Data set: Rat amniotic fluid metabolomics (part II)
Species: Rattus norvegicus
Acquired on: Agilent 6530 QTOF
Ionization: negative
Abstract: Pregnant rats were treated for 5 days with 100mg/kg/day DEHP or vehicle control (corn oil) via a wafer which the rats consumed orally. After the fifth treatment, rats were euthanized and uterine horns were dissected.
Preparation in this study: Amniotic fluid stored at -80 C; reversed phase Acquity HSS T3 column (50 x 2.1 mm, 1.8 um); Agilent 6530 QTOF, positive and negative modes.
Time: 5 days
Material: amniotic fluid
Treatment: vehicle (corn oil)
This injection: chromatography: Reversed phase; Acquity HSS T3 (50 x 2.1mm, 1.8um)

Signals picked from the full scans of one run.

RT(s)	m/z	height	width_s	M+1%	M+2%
29	160.841	1.3e4	3	-	-
29	162.838	1.1e4	4	-	-
29	148.949	1.2e4	3	20	42
30	158.978	9.9e4	3	15	15
30	272.959	5.7e4	3	30	33
30	386.939	1.3e4	2	-	-
30	262.930	1.2e4	3	30	66
30	114.988	8.9e3	3	17	16
30	322.942	7.6e3	3	-	-
30	388.939	6.7e3	2	-	-
30	387.940	6.6e3	2	-	-
30	340.946	7.1e3	3	35	-
30	170.870	5.0e3	3	-	-
31	226.966	5.6e4	3	16	16
31	327.066	2.2e4	4	24	20
31	259.078	1.7e4	2	22	-
31	408.934	9.3e3	2	36	-
31	476.921	5.1e3	2	34	-
31	362.941	4.8e4	3	20	18
31	294.953	3.2e4	3	16	16
31	463.041	1.7e4	3	28	20
31	430.928	1.7e4	3	-	-
31	395.054	1.1e4	3	-	-
31	599.016	1.0e4	2	-	-
31	667.003	9.9e3	2	-	-
31	531.029	9.8e3	3	30	-
31	734.990	8.0e3	2	-	-
32	621.012	3.0e4	3	-	-
32	498.916	1.5e4	3	-	-
32	566.904	1.4e4	2	26	20
32	634.891	9.7e3	2	-	-
32	702.879	7.3e3	2	26	-
32	770.868	5.4e3	2	-	-
32	721.110	5.2e3	2	-	-
32	802.979	5.1e3	2	-	-
32	789.098	4.7e3	2	-	-
32	248.961	1.9e5	3	5	2
32	316.948	1.6e5	3	6	2
32	384.936	1.1e5	2	7	3
32	452.924	1.0e5	2	8	4
32	520.911	9.2e4	2	9	4
32	588.899	8.5e4	2	10	-
32	180.972	7.0e4	3	4	-
32	656.886	5.1e4	2	-	-
32	724.874	4.2e4	2	-	-
32	349.060	4.0e4	3	9	-
32	417.049	3.5e4	3	12	-
32	688.999	3.0e4	3	-	-
32	792.862	3.0e4	2	-	-
32	485.036	2.8e4	3	13	-
32	553.024	2.8e4	3	15	-
32	756.985	2.0e4	3	-	-
32	824.974	1.6e4	3	-	-
32	892.961	1.2e4	2	-	-
32	536.885	9.0e3	2	-	-
32	199.069	8.5e3	4	-	-
32	468.897	8.2e3	2	-	-
32	517.147	5.9e3	4	-	-
32	400.910	5.5e3	2	-	-
32	332.921	5.0e3	2	-	-
33	112.986	3.6e5	3	2	-
33	281.073	3.8e4	4	9	-
33	186.929	1.9e4	2	-	-
33	164.946	1.3e4	2	-	-
33	213.085	1.1e5	4	8	-
33	238.931	5.0e4	2	-	-
33	306.919	4.9e4	2	-	-
33	374.907	3.1e4	3	-	-
33	510.881	2.0e4	2	-	-
33	308.916	1.7e4	3	-	-
33	240.929	1.6e4	3	-	-
33	407.019	6.6e3	2	-	-
33	475.008	5.0e3	2	-	-
34	102.957	6.1e4	2	-	-
34	286.861	2.9e4	3	-	-
34	288.859	2.8e4	3	-	-
34	228.903	2.5e4	2	-	-
34	313.185	2.2e4	2	-	-
34	104.954	2.1e4	2	-	-
34	230.899	1.5e4	2	-	-
34	170.944	1.3e4	2	-	-
34	354.850	1.2e4	2	-	-
34	356.846	1.1e4	2	-	-
34	290.857	1.0e4	3	-	-
34	482.793	8.2e3	2	-	-
34	449.161	8.2e3	3	-	-
34	422.837	7.7e3	3	-	-
34	203.056	6.8e3	3	-	-
34	540.752	6.2e3	2	-	-
34	359.178	5.5e3	2	-	-
34	480.798	5.2e3	2	-	-
34	145.097	4.0e4	3	7	-
34	278.830	2.7e4	4	-	-
34	276.833	2.2e4	4	-	-
34	220.871	1.5e4	4	-	-
34	218.874	1.4e4	4	-	-
34	280.827	1.3e4	4	-	-
34	346.817	9.6e3	3	-	-
34	336.789	9.3e3	4	-	-
34	344.820	8.6e3	3	-	-
